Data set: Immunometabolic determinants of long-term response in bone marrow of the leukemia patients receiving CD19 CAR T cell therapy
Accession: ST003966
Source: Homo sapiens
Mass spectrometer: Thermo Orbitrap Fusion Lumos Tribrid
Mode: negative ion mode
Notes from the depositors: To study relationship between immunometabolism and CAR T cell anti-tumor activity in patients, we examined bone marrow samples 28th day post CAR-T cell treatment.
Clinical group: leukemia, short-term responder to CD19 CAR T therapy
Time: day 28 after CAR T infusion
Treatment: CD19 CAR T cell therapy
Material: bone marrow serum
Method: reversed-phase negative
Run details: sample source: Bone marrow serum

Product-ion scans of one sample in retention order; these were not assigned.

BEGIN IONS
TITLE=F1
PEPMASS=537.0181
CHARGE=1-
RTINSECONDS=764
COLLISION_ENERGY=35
96.9595 9
108.9901 9
112.9850 19
146.9870 9
170.9867 9
216.9889 9
228.9890 11
248.9953 11
264.9890 10
266.9858 12
296.9957 9
302.9857 24
322.9917 19
324.9891 9
352.9817 100
372.9879 62
392.9944 40
413.0009 14
END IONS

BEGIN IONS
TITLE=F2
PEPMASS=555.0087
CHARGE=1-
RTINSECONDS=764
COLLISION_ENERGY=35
68.9953 13
94.9945 12
112.9851 17
128.9961 12
170.9867 13
204.9892 12
228.9894 12
246.9987 14
266.9860 18
302.9859 12
306.9988 17
324.9893 14
340.9822 43
342.9794 12
360.9887 13
390.9785 100
410.9857 34
430.9919 18
END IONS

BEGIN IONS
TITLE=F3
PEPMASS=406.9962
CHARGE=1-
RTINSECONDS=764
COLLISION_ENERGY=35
68.9953 37
92.9952 75
130.9919 43
142.9919 59
146.9868 48
154.9920 35
158.9867 53
162.9983 40
166.9919 41
170.9867 63
178.9929 93
190.9928 40
204.9886 43
216.9884 100
236.9948 37
254.9857 39
282.9802 51
339.1984 34
END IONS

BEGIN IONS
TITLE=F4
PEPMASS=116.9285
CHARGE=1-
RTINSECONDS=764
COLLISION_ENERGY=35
73.0291 5
99.9253 100
100.9254 6
116.9279 55
END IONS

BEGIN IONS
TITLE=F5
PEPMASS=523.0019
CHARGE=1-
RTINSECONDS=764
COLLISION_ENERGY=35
94.9943 16
112.9848 18
146.9867 19
204.9886 21
216.9884 29
246.9982 20
252.9893 18
254.9859 17
274.9927 18
290.9866 18
292.9839 17
294.9987 19
302.9852 17
309.9836 32
328.9817 29
339.0057 17
378.9782 100
398.9852 37
END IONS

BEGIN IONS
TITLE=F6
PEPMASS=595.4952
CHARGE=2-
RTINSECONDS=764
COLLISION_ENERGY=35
178.2938 2
279.2318 6
281.2475 2
295.2272 1
297.2428 4
313.2378 3
315.2533 7
346.9914 1
362.9858 1
364.9817 1
366.9978 1
370.9914 1
390.9979 1
411.0043 1
559.4713 3
575.0007 1
577.4816 11
595.4923 100
END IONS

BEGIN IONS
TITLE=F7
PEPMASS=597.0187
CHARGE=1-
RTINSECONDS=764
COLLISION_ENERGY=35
112.9849 33
279.2317 49
280.2354 55
290.9857 40
298.2462 33
315.2531 48
316.2563 54
326.9851 82
332.9948 42
346.9912 51
353.0012 42
364.9814 98
366.9977 34
373.0070 59
384.9868 37
392.9767 100
412.9837 57
432.9892 42
END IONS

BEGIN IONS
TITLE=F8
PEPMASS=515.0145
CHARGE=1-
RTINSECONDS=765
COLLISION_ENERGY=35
74.0243 29
92.9952 30
108.9901 26
112.9849 32
192.9889 25
204.9887 26
216.9887 36
228.9882 33
264.9887 46
266.9860 26
284.9948 36
291.0045 30
302.9852 91
322.9912 48
330.9797 100
350.9858 79
370.9923 45
390.9987 37
END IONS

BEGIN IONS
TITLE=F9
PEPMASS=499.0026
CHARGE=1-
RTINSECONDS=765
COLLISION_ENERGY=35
92.9953 57
108.9901 45
112.9850 61
128.9962 54
152.9961 46
170.9868 72
178.9922 52
216.9889 51
240.9888 69
260.9946 45
264.9891 46
268.9834 75
278.9854 58
288.9892 56
290.9857 96
306.9803 73
314.9857 100
334.9921 60
END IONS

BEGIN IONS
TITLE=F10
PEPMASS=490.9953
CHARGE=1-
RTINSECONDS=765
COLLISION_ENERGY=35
68.9953 25
92.9953 26
108.9900 28
112.9850 29
128.9961 26
204.9886 52
216.9884 35
242.9860 30
252.9887 25
262.9926 31
266.9861 26
282.9986 32
290.9860 35
300.9894 25
306.9994 24
316.9822 66
366.9785 100
386.9847 24
END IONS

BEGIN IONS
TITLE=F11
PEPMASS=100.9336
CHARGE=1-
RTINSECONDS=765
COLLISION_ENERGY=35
83.9304 62
100.9331 100
END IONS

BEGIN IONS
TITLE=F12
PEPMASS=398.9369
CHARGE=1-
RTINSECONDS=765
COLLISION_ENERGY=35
68.9953 5
79.9569 100
82.9604 7
92.9952 5
98.9552 61
108.9901 5
118.9920 17
168.9889 11
178.9919 5
190.9920 6
206.9867 6
210.9982 8
228.9886 5
231.0044 5
255.0046 5
290.9851 6
318.9803 5
398.9355 30
END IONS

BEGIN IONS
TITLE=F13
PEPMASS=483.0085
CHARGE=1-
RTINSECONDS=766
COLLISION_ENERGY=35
108.9901 26
112.9850 27
146.9867 22
204.9886 24
216.9886 30
222.9985 24
232.9833 22
240.9893 23
252.9887 39
266.9859 28
272.9948 43
279.0044 24
290.9853 100
299.0103 23
310.9926 27
318.9801 97
338.9862 65
358.9924 49
END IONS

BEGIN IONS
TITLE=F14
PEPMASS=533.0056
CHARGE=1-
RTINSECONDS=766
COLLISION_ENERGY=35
92.9953 29
112.9850 38
146.9871 30
216.9888 33
228.9888 40
266.9855 45
272.9948 30
290.9855 51
302.9855 100
308.9949 62
322.9919 57
329.0010 62
340.9818 95
349.0068 45
368.9763 99
369.0140 35
388.9828 62
408.9899 34
END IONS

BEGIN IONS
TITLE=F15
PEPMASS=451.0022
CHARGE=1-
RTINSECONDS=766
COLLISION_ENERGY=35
92.9952 29
170.9865 26
186.9982 27
190.9922 25
204.9882 30
216.9888 24
228.9888 33
240.9885 63
246.9979 33
260.9947 28
267.0036 29
278.9850 60
287.0103 26
298.9919 25
306.9799 100
326.9865 50
346.9927 33
390.9781 23
END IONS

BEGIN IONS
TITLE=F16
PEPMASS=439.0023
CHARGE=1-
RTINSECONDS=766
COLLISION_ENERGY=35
92.9952 46
112.9850 33
146.9868 43
152.9962 38
170.9867 49
178.9923 46
180.9891 47
190.9926 33
192.9885 33
204.9889 34
216.9886 33
222.9985 31
228.9886 58
244.9834 35
248.9945 34
266.9853 100
294.9800 52
314.9864 46
END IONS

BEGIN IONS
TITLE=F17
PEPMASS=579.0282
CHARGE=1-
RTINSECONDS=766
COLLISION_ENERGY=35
92.9952 31
108.9900 31
112.9850 38
228.9891 32
266.9853 33
279.2313 39
288.9888 51
290.9854 41
302.9857 40
308.9956 29
318.9801 33
326.9857 80
346.9912 61
354.9799 80
366.9968 34
374.9860 100
394.9920 76
415.0003 33
END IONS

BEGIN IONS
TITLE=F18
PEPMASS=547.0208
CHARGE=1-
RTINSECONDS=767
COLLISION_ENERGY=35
112.9849 28
170.9869 33
240.9889 26
264.9890 30
276.9888 32
290.9856 49
296.9953 38
303.0043 35
314.9856 87
317.0014 32
323.0105 30
334.9917 50
342.9799 82
354.9979 27
356.9769 26
362.9862 100
382.9919 61
402.9984 30
END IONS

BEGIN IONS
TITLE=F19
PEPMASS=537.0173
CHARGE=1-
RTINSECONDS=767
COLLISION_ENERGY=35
68.9953 12
92.9952 12
108.9901 12
112.9850 20
146.9867 12
170.9868 11
192.9890 11
204.9890 14
228.9895 11
240.9890 12
248.9953 13
266.9854 17
302.9855 21
322.9922 17
352.9818 100
372.9880 69
392.9945 38
413.0016 17
END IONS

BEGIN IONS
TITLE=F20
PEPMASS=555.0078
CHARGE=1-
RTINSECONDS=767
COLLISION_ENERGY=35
68.9953 18
94.9945 14
112.9850 17
146.9867 15
248.9956 13
266.9857 17
274.9930 13
276.9893 13
286.9926 16
306.9995 17
314.9853 16
340.9818 40
342.9799 16
390.9787 100
410.9854 32
430.9919 18
463.4146 25
481.4237 23
END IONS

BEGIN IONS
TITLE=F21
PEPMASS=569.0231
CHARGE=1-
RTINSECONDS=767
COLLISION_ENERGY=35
112.9850 15
146.9868 11
204.9892 13
224.0682 13
242.9864 10
264.9891 10
266.9851 14
278.9854 10
283.2630 100
284.2661 24
290.9869 9
314.9862 15
334.9923 12
354.9980 12
364.9818 90
384.9877 55
404.9945 34
425.0017 28
END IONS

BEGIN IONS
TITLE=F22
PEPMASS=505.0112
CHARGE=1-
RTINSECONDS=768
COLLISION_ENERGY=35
68.9953 10
92.9952 12
108.9902 9
112.9850 12
128.9961 9
146.9873 11
204.9893 10
216.9896 13
236.9956 11
242.9860 12
266.9861 16
290.9861 24
292.9841 11
296.9958 9
310.9923 10
340.9826 100
360.9890 39
380.9954 24
END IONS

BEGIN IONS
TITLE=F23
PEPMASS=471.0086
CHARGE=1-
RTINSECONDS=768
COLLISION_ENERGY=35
92.9952 53
112.9850 75
120.9900 49
128.9961 40
146.9868 54
170.9869 60
178.9927 68
186.9981 53
192.9888 47
204.9886 70
240.9886 70
242.9854 49
260.9952 38
266.9854 47
278.9852 88
306.9803 100
326.9861 60
390.9790 41
END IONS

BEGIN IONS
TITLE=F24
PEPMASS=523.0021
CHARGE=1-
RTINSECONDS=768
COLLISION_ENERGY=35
68.9953 17
92.9952 17
112.9851 24
146.9870 16
216.9888 26
236.9954 17
240.9895 21
242.9860 19
274.9931 26
280.9834 16
290.9861 27
294.9987 22
309.9837 30
328.9824 25
330.9804 20
339.0052 18
378.9785 100
398.9851 42
END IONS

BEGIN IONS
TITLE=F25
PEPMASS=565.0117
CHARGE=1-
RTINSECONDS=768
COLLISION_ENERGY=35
112.9850 51
216.9889 34
264.9888 44
272.9953 33
279.2314 49
290.9857 32
302.9855 45
314.9855 100
320.9949 53
334.9919 56
341.0009 68
352.9818 95
354.9980 32
361.0071 43
372.9883 36
380.9765 85
400.9833 74
420.9895 47
END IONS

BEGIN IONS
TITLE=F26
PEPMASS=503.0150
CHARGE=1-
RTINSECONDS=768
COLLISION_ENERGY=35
92.9953 39
112.9849 39
146.9870 42
152.9961 35
170.9869 47
190.9930 30
198.9983 31
204.9886 39
216.9886 37
228.9890 30
240.9890 31
252.9886 39
272.9955 38
290.9857 100
310.9925 33
318.9802 79
338.9861 56
358.9927 48
END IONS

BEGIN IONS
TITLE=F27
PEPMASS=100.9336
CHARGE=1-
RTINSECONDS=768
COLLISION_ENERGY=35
83.9304 66
100.9331 100
END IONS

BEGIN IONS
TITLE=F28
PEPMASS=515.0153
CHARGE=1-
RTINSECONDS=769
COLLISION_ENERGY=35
68.9953 25
108.9900 28
112.9850 48
146.9868 42
204.9886 35
216.9886 30
228.9883 30
264.9886 33
266.9853 30
278.9853 37
284.9947 36
291.0037 31
302.9853 100
322.9914 58
330.9799 90
350.9860 98
370.9917 56
390.9987 34
END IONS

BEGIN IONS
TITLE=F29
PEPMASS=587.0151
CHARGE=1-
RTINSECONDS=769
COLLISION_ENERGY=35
94.9944 13
112.9850 30
146.9872 13
204.9890 13
228.9893 15
252.9891 15
266.9858 16
272.9948 13
278.9857 17
288.9897 13
326.9868 13
339.0055 13
352.9820 30
354.9804 14
372.9883 19
402.9787 100
422.9858 50
442.9917 25
END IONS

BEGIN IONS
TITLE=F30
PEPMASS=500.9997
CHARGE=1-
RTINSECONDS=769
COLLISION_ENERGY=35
92.9952 23
112.9850 37
146.9868 31
192.9888 22
216.9886 29
228.9887 22
240.9887 32
248.9953 22
266.9857 23
276.9886 26
290.9853 100
296.9951 47
310.9916 24
317.0012 46
328.9823 44
337.0071 34
356.9767 59
376.9828 40
END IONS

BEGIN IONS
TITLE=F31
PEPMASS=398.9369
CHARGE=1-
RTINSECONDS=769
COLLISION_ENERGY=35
68.9954 7
79.9569 100
82.9604 8
92.9952 9
98.9552 55
108.9901 9
112.9850 7
118.9920 16
154.9920 7
168.9891 8
178.9918 9
190.9919 11
206.9866 9
210.9981 13
228.9887 9
231.0044 12
290.9855 11
398.9354 29
END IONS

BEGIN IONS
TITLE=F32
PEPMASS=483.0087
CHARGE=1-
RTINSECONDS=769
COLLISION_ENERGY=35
68.9953 20
92.9952 25
108.9900 26
112.9850 21
146.9869 29
216.9888 30
222.9988 23
252.9886 37
266.9859 26
268.9839 23
272.9949 41
279.0043 25
290.9854 100
310.9922 27
318.9802 94
338.9862 69
358.9921 46
378.9993 22
END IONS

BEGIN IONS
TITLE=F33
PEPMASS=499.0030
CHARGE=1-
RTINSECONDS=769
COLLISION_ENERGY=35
68.9953 42
92.9952 49
112.9850 60
146.9867 43
170.9866 66
173.0022 42
202.9926 43
204.9886 48
240.9887 81
246.9986 44
256.9835 49
268.9832 74
278.9851 48
290.9852 86
306.9801 100
310.9919 66
314.9848 70
334.9918 60
END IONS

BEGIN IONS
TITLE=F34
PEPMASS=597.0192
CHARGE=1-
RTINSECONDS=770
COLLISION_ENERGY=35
92.9953 37
108.9901 36
112.9850 42
170.9871 31
240.9893 38
248.9950 37
290.9856 40
326.9853 75
346.9913 60
364.9819 100
366.9981 34
373.0069 40
384.9879 33
392.9765 96
393.0131 39
412.9836 76
432.9889 64
452.9956 41
END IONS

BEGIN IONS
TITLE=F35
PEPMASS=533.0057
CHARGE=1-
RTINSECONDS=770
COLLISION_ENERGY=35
92.9953 37
108.9902 40
112.9850 49
146.9870 34
204.9888 35
228.9890 35
252.9890 37
266.9856 46
272.9950 44
290.9855 42
302.9855 100
308.9956 47
322.9916 50
329.0014 47
340.9822 91
349.0077 38
368.9763 89
388.9827 47
END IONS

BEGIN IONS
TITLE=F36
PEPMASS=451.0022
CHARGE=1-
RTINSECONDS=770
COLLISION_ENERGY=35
68.9953 28
108.9901 25
112.9849 38
146.9869 26
204.9886 28
228.9889 27
240.9886 62
246.9983 28
260.9949 31
266.9857 26
267.0039 37
278.9849 74
281.0015 28
287.0106 25
306.9803 100
326.9863 46
346.9926 31
390.9788 27
END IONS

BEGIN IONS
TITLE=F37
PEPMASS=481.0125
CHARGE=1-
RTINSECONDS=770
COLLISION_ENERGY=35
92.9952 26
108.9900 25
112.9850 25
146.9868 23
152.9960 26
170.9868 30
240.9889 37
252.9886 47
255.2320 100
256.2354 39
266.9857 24
268.9832 53
272.9947 51
283.2629 59
284.2661 29
288.9892 36
290.9852 58
316.9840 31
END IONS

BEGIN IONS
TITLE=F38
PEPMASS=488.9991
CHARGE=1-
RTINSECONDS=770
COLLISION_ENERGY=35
68.9953 33
92.9952 38
112.9850 50
146.9869 41
154.9920 38
170.9866 40
178.9928 42
192.9886 32
204.9887 63
216.9888 45
228.9890 43
242.9860 40
252.9890 37
254.9851 33
266.9855 44
278.9851 69
283.1092 100
316.9825 40
END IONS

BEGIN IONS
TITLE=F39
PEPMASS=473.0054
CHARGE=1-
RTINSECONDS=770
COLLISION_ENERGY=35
68.9953 22
87.0083 17
92.9952 19
112.9850 30
146.9869 21
170.9868 19
178.9927 17
204.9888 28
205.1587 35
242.9858 17
245.0023 17
252.9889 17
278.9847 19
298.9916 18
300.9891 18
328.9820 100
348.9882 55
368.9945 17
END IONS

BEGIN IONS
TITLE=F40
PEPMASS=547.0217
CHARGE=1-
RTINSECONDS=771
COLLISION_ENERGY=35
92.9953 33
112.9849 49
170.9867 39
216.9886 36
240.9889 37
264.9888 37
266.9859 38
276.9888 40
290.9851 56
303.0041 38
314.9852 96
317.0012 40
334.9912 47
342.9797 100
362.9858 89
382.9921 69
402.9991 42
423.0054 33
END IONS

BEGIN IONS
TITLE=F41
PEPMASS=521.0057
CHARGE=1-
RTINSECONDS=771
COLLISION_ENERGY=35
92.9952 26
112.9850 100
146.9869 24
170.9867 31
190.9928 21
204.9884 25
210.9984 21
216.9886 34
228.9893 30
240.9893 24
242.9856 28
248.9946 22
254.9855 25
264.9890 26
266.9858 25
290.9857 66
328.9827 33
356.9766 35
END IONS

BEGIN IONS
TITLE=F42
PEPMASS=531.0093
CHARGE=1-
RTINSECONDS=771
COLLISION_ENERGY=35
92.9953 49
108.9901 48
112.9849 81
146.9869 49
170.9866 56
222.9986 45
226.9931 48
252.9889 55
272.9955 48
290.9854 100
300.9896 47
302.9856 87
318.9799 86
322.9917 100
326.9856 53
338.9859 50
340.9818 72
346.9915 46
END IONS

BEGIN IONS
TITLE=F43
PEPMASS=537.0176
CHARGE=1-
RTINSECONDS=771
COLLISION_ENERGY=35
68.9954 15
92.9953 17
108.9902 15
112.9850 37
146.9868 16
186.9984 15
204.9885 17
216.9889 14
228.9890 14
266.9857 24
289.0083 14
302.9856 22
316.9829 15
322.9918 15
324.9895 19
352.9821 100
372.9879 83
392.9943 37
END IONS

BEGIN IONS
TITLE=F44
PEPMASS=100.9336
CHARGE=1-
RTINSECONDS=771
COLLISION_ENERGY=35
83.9304 61
100.9330 100
END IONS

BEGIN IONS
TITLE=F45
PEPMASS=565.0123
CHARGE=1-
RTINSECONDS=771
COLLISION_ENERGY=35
92.9952 31
112.9850 44
204.9884 37
216.9886 38
264.9888 36
266.9851 40
272.9950 29
279.2316 63
302.9854 30
314.9852 100
320.9947 36
334.9913 43
341.0008 54
352.9819 84
361.0075 41
380.9765 96
400.9831 61
420.9891 42
END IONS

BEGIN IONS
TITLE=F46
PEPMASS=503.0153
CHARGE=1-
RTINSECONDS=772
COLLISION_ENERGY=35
92.9952 46
108.9901 40
112.9850 55
146.9869 48
170.9867 54
192.9888 38
202.9926 41
204.9888 53
216.9887 40
220.9837 41
228.9890 43
252.9889 42
272.9948 48
290.9857 100
310.9925 46
318.9803 98
338.9857 61
358.9929 38
END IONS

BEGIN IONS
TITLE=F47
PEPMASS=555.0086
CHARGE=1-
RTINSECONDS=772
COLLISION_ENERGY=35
68.9953 17
92.9953 17
112.9850 27
204.9888 17
216.9892 16
228.9895 17
266.9855 28
286.9922 24
306.9994 24
314.9860 20
326.9858 17
340.9823 43
342.9804 16
360.9886 17
362.9857 16
390.9785 100
410.9856 35
430.9919 22
END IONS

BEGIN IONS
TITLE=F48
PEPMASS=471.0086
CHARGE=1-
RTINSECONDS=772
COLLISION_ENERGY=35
68.9953 50
92.9952 71
112.9850 73
120.9900 41
146.9869 57
170.9869 60
178.9928 67
186.9980 49
204.9887 75
214.9930 40
216.9886 64
240.9889 66
242.9857 51
260.9948 47
266.9853 44
278.9852 100
306.9804 96
326.9866 71
END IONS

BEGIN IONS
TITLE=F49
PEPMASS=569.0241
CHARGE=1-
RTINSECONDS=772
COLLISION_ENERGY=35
112.9851 10
146.9873 8
204.9891 9
216.9891 9
224.0689 12
254.9860 9
266.9866 12
283.2636 100
284.2668 21
314.9866 11
334.9932 8
336.9903 7
364.9827 43
378.9799 8
384.9890 28
404.9961 19
425.0023 11
508.3409 14
END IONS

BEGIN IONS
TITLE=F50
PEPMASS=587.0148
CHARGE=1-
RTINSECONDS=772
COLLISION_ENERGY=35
92.9952 13
108.9900 14
112.9850 23
146.9867 15
192.9893 13
204.9882 15
216.9887 13
232.9836 13
266.9854 14
278.9860 15
298.9925 16
318.9986 15
352.9815 26
354.9802 14
372.9887 18
402.9789 100
422.9853 52
442.9926 16
END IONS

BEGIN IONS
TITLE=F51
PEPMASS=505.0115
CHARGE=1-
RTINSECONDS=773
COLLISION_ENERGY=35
68.9953 12
112.9851 22
170.9868 12
180.9894 12
192.9888 15
204.9885 18
216.9890 14
242.9856 17
257.0019 15
266.9856 18
272.9957 13
290.9855 24
292.9835 13
304.9822 12
340.9820 100
360.9884 42
376.9819 13
380.9943 32
END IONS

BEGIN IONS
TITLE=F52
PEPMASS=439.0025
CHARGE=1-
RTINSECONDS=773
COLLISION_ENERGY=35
92.9952 72
112.9850 57
132.9900 54
146.9868 67
152.9962 56
170.9868 50
173.0023 74
178.9920 45
180.9888 48
192.9887 57
216.9888 53
222.9988 55
228.9889 76
244.9834 45
248.9952 59
266.9851 100
294.9806 50
314.9869 63
END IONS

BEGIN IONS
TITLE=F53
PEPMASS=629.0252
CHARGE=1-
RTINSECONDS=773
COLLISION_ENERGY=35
108.9901 27
112.9850 33
248.9953 32
278.9853 28
290.9862 26
322.9920 29
326.9852 31
338.9853 47
352.9832 27
358.9915 42
365.0009 27
376.9818 100
378.9977 28
396.9883 45
404.9765 62
424.9831 49
444.9889 38
464.9939 32
END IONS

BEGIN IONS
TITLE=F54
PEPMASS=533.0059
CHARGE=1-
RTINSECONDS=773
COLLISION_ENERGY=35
92.9953 34
112.9850 41
128.9961 30
192.9886 32
204.9886 32
228.9886 30
252.9889 34
266.9853 48
272.9951 35
290.9854 34
302.9856 76
308.9955 35
322.9919 61
329.0009 53
340.9819 92
368.9765 100
388.9826 46
408.9902 35
END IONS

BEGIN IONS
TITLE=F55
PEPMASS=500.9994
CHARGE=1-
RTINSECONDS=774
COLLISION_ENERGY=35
68.9953 23
92.9952 25
112.9850 36
146.9868 31
210.9985 21
216.9887 33
228.9887 21
240.9889 33
254.9853 21
290.9854 100
296.9949 49
297.1519 54
310.9920 29
317.0013 43
328.9819 40
337.0071 26
356.9767 64
376.9823 39
END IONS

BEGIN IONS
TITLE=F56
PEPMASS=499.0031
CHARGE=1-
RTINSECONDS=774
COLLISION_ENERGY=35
92.9952 38
108.9901 44
112.9850 55
146.9867 39
152.9963 32
170.9867 45
228.9888 40
240.9888 42
256.9834 32
264.9894 35
268.9834 57
288.9895 34
290.9855 100
302.9856 35
306.9800 52
310.9919 53
314.9856 41
328.9825 44
END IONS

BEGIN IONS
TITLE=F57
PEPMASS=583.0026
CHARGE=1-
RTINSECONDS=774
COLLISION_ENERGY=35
92.9952 33
108.9902 36
112.9850 48
170.9863 33
204.9891 38
232.9832 34
266.9859 39
278.9857 43
290.9858 42
302.9858 70
338.9855 53
352.9817 100
358.9913 98
372.9879 49
378.9974 83
390.9786 69
399.0045 41
418.9744 53
END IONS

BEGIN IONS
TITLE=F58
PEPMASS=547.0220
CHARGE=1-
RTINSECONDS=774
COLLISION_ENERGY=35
96.9595 52
108.9901 37
112.9850 44
146.9868 33
170.9867 41
216.9890 32
240.9892 40
290.9856 42
296.9953 45
306.9798 35
314.9853 80
317.0018 36
334.9918 52
342.9796 100
356.9767 33
362.9860 91
382.9920 72
402.9996 54
END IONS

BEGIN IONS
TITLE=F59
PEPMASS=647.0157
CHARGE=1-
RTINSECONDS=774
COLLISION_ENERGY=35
112.9850 39
266.9857 30
290.9860 40
302.9855 26
314.9861 31
322.9923 25
326.9854 40
346.9921 26
364.9819 26
376.9815 100
382.9912 49
396.9886 38
402.9979 30
414.9790 52
423.0035 32
442.9734 44
462.9812 25
482.9859 25
END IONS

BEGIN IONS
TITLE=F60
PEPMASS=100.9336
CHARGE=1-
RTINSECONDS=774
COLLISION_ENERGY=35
83.9304 63
100.9330 100
END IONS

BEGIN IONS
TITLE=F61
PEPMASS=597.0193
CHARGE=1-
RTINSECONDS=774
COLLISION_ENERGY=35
112.9849 46
170.9867 34
192.9892 36
204.9884 39
228.9889 38
240.9895 43
264.9896 34
266.9860 38
290.9850 50
296.9951 34
326.9855 73
342.9803 41
346.9912 60
364.9814 100
392.9763 97
412.9837 68
432.9896 63
452.9958 37
END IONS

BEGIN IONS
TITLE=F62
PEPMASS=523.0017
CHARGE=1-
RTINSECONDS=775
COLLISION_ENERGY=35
68.9953 20
92.9952 26
112.9850 34
170.9867 20
216.9885 23
236.9947 20
242.9861 22
254.9860 20
274.9928 29
294.9987 29
298.9927 23
309.9841 20
310.9930 20
328.9832 24
330.9805 26
378.9784 100
398.9849 37
418.9914 20
END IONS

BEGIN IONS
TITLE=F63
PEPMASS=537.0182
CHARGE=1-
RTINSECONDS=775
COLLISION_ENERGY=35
92.9952 21
108.9901 21
112.9850 89
128.9963 19
146.9869 19
216.9890 21
248.9953 23
254.9859 19
266.9855 25
284.9957 22
289.0086 23
302.9861 25
304.9830 20
324.9898 19
352.9820 100
372.9881 89
392.9946 38
413.0011 22
END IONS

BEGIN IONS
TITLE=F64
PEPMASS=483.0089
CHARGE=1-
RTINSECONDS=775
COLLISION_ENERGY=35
92.9953 26
108.9901 25
112.9850 40
170.9869 31
192.9888 26
204.9887 23
216.9885 36
252.9887 42
266.9856 29
268.9833 27
272.9949 28
279.0044 27
290.9854 100
310.9919 27
318.9800 77
338.9860 67
358.9925 51
402.9788 24
END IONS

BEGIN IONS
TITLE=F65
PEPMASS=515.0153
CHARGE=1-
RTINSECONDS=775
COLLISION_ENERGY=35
68.9953 36
92.9953 45
108.9900 40
112.9850 65
146.9869 42
170.9868 37
204.9888 35
216.9887 39
228.9887 31
264.9884 37
266.9856 45
278.9855 48
284.9947 40
302.9853 90
322.9918 44
330.9799 73
350.9860 100
370.9918 49
END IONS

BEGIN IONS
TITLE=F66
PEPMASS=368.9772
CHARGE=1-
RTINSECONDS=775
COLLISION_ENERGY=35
68.9953 5
92.9952 6
96.9596 100
112.9850 5
116.9951 4
118.9919 13
128.9957 4
142.9918 4
154.9921 5
168.9886 83
170.9867 4
178.9919 13
192.9888 5
205.0074 4
216.9886 14
218.9855 12
244.9834 10
264.9894 12
END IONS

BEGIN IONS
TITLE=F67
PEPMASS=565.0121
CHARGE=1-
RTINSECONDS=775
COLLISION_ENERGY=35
108.9899 39
112.9849 55
146.9871 44
216.9888 44
228.9890 37
264.9891 44
279.2317 92
280.2350 37
302.9855 42
314.9854 100
320.9942 43
328.9831 47
341.0011 64
352.9821 89
361.0076 38
380.9763 92
400.9838 80
440.9948 38
END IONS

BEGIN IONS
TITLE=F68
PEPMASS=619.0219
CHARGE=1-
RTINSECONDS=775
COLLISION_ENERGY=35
112.9850 25
128.9962 14
146.9868 19
204.9887 16
224.9958 13
240.9895 15
246.9991 13
266.9854 17
290.9853 14
314.9858 14
338.9848 14
340.9820 17
364.9821 30
384.9886 16
414.9790 100
434.9852 44
454.9904 35
474.9973 21
END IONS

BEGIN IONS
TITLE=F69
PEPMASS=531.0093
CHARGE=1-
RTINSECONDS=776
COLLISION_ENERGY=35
68.9954 50
108.9902 40
112.9850 92
146.9867 39
170.9870 41
204.9892 38
228.9883 39
246.9988 38
252.9890 39
280.9831 43
290.9856 71
300.9897 43
302.9855 100
318.9805 50
322.9917 81
326.9855 56
340.9817 51
342.9975 44
END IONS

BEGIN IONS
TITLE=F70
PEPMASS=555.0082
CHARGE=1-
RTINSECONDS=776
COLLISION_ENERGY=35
92.9953 30
112.9849 41
146.9870 20
204.9892 30
206.9870 20
216.9889 20
232.9837 18
266.9857 27
274.9928 18
279.0039 22
286.9937 19
299.0105 18
302.9871 18
306.9991 35
327.0064 21
340.9821 33
390.9789 100
410.9857 33
END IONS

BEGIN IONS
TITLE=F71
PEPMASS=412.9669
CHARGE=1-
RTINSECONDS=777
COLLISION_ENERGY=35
102.9330 74
104.9284 33
106.9260 10
112.9850 17
118.9919 17
122.8853 12
130.9389 11
146.9227 40
147.9204 11
148.9181 15
168.9886 100
192.9282 11
205.0072 15
216.9885 12
218.9854 17
240.9886 10
248.9974 8
268.9831 10
END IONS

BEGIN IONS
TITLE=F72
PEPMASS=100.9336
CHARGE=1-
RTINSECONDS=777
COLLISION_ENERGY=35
83.9304 60
100.9330 100
END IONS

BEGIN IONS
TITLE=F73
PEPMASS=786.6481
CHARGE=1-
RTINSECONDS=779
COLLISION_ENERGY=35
102.9330 42
103.9309 27
146.9227 40
147.9206 97
149.9362 63
177.8609 28
193.9259 51
206.8735 26
207.8713 32
208.8690 31
251.8611 30
297.8666 31
298.8646 29
340.8583 38
341.8563 100
342.8542 78
343.8524 21
490.7851 21
END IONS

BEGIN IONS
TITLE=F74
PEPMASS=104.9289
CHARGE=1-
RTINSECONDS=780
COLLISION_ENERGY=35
41.3378 52
44.9978 100
47.4924 51
55.7853 52
61.8450 45
72.6527 46
80.7440 45
100.7510 51
END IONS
